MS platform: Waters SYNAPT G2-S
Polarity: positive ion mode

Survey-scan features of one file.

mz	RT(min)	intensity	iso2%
469.359	9.76	1.0e3	-
493.350	9.76	8.3e2	-
124.087	9.76	5.2e2	-
371.164	9.76	4.3e2	-
816.598	9.76	3.8e2	-
519.404	9.78	8.5e2	-
549.417	9.78	8.0e2	-
728.552	9.78	6.2e2	-
1020.776	9.78	5.5e2	-
354.285	9.78	4.3e2	-
621.358	9.78	4.1e2	-
726.535	9.79	7.2e2	-
729.556	9.79	6.1e2	-
453.442	9.79	6.0e2	-
689.491	9.79	5.9e2	-
284.333	9.79	4.3e2	-
614.483	9.79	3.6e2	-
377.325	9.79	3.6e2	-
594.456	9.79	3.4e2	-
788.610	9.81	4.2e3	-
533.309	9.81	5.8e2	-
489.285	9.81	5.3e2	-
864.681	9.81	5.0e2	-
593.346	9.81	4.7e2	-
745.587	9.83	1.9e3	-
684.519	9.83	8.8e2	-
621.364	9.83	4.9e2	-
738.570	9.83	4.6e2	-
645.461	9.84	7.4e2	-
684.527	9.84	6.1e2	-
402.357	9.84	4.7e2	-
717.504	9.84	3.5e2	-
656.531	9.86	3.5e3	-
556.405	9.86	1.2e3	-
789.632	9.86	4.1e2	-
612.503	9.88	3.1e3	-
526.431	9.88	5.8e2	-
748.555	9.88	3.4e2	-
406.330	9.90	1.0e3	-
489.213	9.90	5.6e2	-
693.527	9.90	3.8e2	-
524.452	9.91	2.6e3	-
568.474	9.91	8.7e2	-
768.588	9.91	5.1e2	-
507.363	9.91	4.6e2	-
463.400	9.93	1.7e3	-
353.303	9.93	1.1e3	-
375.348	9.93	9.5e2	-
793.600	9.93	6.7e2	-
776.625	9.93	5.8e2	-
689.483	9.93	4.0e2	-
668.620	9.95	3.4e2	-
409.271	9.98	6.5e3	-
803.542	9.98	3.9e3	-
149.024	9.98	3.1e3	-
539.915	9.98	8.1e2	-
796.736	9.98	7.9e2	-
495.309	9.98	6.3e2	-
714.588	9.98	6.1e2	-
505.183	9.98	6.0e2	-
1078.822	9.98	4.6e2	-
684.576	9.98	3.4e2	-
548.425	9.99	1.4e3	-
727.540	9.99	3.4e2	-
733.538	9.99	3.4e2	-
347.315	10.01	5.7e2	-
550.413	10.01	3.9e2	-
747.558	10.01	3.7e2	-
467.457	10.01	3.5e2	-
795.610	10.03	7.0e2	-
565.394	10.03	6.6e2	-
538.358	10.03	5.7e2	-
539.378	10.03	5.5e2	-
388.395	10.03	4.6e2	-
823.313	10.03	4.4e2	-
706.504	10.03	4.2e2	-
719.540	10.03	4.0e2	-
859.714	10.03	3.6e2	-
813.601	10.03	3.5e2	-
841.725	10.03	3.5e2	-
811.585	10.04	6.6e2	-
839.289	10.04	5.4e2	-
789.634	10.04	5.3e2	-
832.682	10.04	5.1e2	-
703.545	10.04	5.0e2	-
790.642	10.04	4.7e2	-
769.591	10.04	4.5e2	-
566.391	10.04	4.3e2	-
831.689	10.04	4.3e2	-
815.709	10.04	4.3e2	-
484.252	10.04	4.2e2	-
824.764	10.04	4.1e2	-
689.534	10.04	4.0e2	-
768.593	10.04	3.8e2	-
701.527	10.04	3.7e2	-
895.712	10.04	3.5e2	-
826.614	10.04	3.5e2	-
846.701	10.04	3.5e2	-
593.416	10.04	3.4e2	-
735.513	10.04	3.4e2	-
350.255	10.04	3.4e2	-
391.342	10.06	5.8e2	-
705.510	10.06	4.9e2	-
829.682	10.06	4.4e2	-
844.694	10.06	4.1e2	-
745.540	10.06	3.4e2	-
1008.789	10.08	3.9e2	-
605.401	10.10	6.7e2	-
311.295	10.10	6.1e2	-
354.286	10.10	4.0e2	-
694.547	10.10	3.9e2	-
621.375	10.11	6.6e2	-
663.454	10.11	4.2e2	-
427.283	10.11	4.0e2	-
794.617	10.11	3.4e2	-
732.520	10.13	4.9e2	-
452.394	10.13	4.3e2	-
614.485	10.13	3.7e2	-
747.580	10.13	3.7e2	-
280.096	10.13	3.6e2	-
584.473	10.15	9.8e2	-
540.446	10.15	9.5e2	-
466.534	10.15	8.7e2	-
496.421	10.15	7.5e2	-
628.500	10.15	5.6e2	-
577.945	10.16	5.5e2	-
338.342	10.18	7.1e3	-
795.603	10.18	4.5e2	-
577.446	10.20	2.2e3	-
550.345	10.20	5.0e2	-
568.934	10.22	5.9e2	-
824.770	10.25	7.7e2	-
815.653	10.25	5.6e2	-
489.290	10.25	5.4e2	-
832.685	10.25	5.2e2	-
395.168	10.25	5.1e2	-
796.728	10.25	4.9e2	-
776.537	10.25	4.8e2	-
836.761	10.25	4.7e2	-
770.552	10.25	3.7e2	-
815.697	10.25	3.6e2	-
725.520	10.26	2.3e3	-
473.399	10.26	1.7e3	-
747.535	10.26	1.4e3	-
836.775	10.26	4.2e2	-
677.481	10.26	3.4e2	-
566.381	10.28	4.0e2	-
681.494	10.30	4.4e3	-
703.507	10.30	3.4e3	-
511.353	10.30	1.5e3	-
612.556	10.30	1.1e3	-
701.436	10.30	5.4e2	-
124.088	10.30	5.3e2	-
845.689	10.30	5.2e2	-
638.484	10.30	4.9e2	-
601.434	10.30	4.5e2	-
240.231	10.31	4.6e2	-
733.523	10.31	4.4e2	-
897.731	10.31	4.4e2	-
677.511	10.31	4.4e2	-
659.480	10.33	5.6e3	-
644.462	10.33	1.1e3	-
512.371	10.33	3.7e2	-
637.467	10.35	7.1e3	-
420.345	10.35	1.2e3	-
551.502	10.35	4.0e2	-
615.455	10.37	7.2e3	-
323.059	10.37	5.2e2	-
859.605	10.38	1.3e3	-
584.927	10.38	7.7e2	-
459.270	10.38	6.3e2	-
523.338	10.38	5.3e2	-
489.292	10.38	4.0e2	-
311.294	10.38	3.6e2	-
696.649	10.40	1.9e3	-
571.428	10.42	6.8e3	-
562.914	10.42	1.3e3	-
850.783	10.42	5.8e2	-
507.367	10.42	3.7e2	-
689.487	10.43	6.2e2	-
594.371	10.43	3.5e2	-
527.401	10.45	6.2e3	-
518.889	10.45	2.6e3	-
606.467	10.45	2.1e3	-
496.876	10.47	2.3e3	-
1046.751	10.47	5.2e2	-
505.390	10.49	3.0e3	-
489.283	10.49	4.0e2	-
813.600	10.49	3.7e2	-
1002.734	10.51	1.1e3	-
810.755	10.51	9.1e2	-
419.315	10.51	6.8e2	-
822.752	10.51	6.2e2	-
797.743	10.51	5.4e2	-
848.766	10.51	5.1e2	-
815.708	10.51	5.1e2	-
682.513	10.51	4.5e2	-
820.738	10.51	4.4e2	-
522.383	10.51	3.7e2	-
275.164	10.51	3.6e2	-
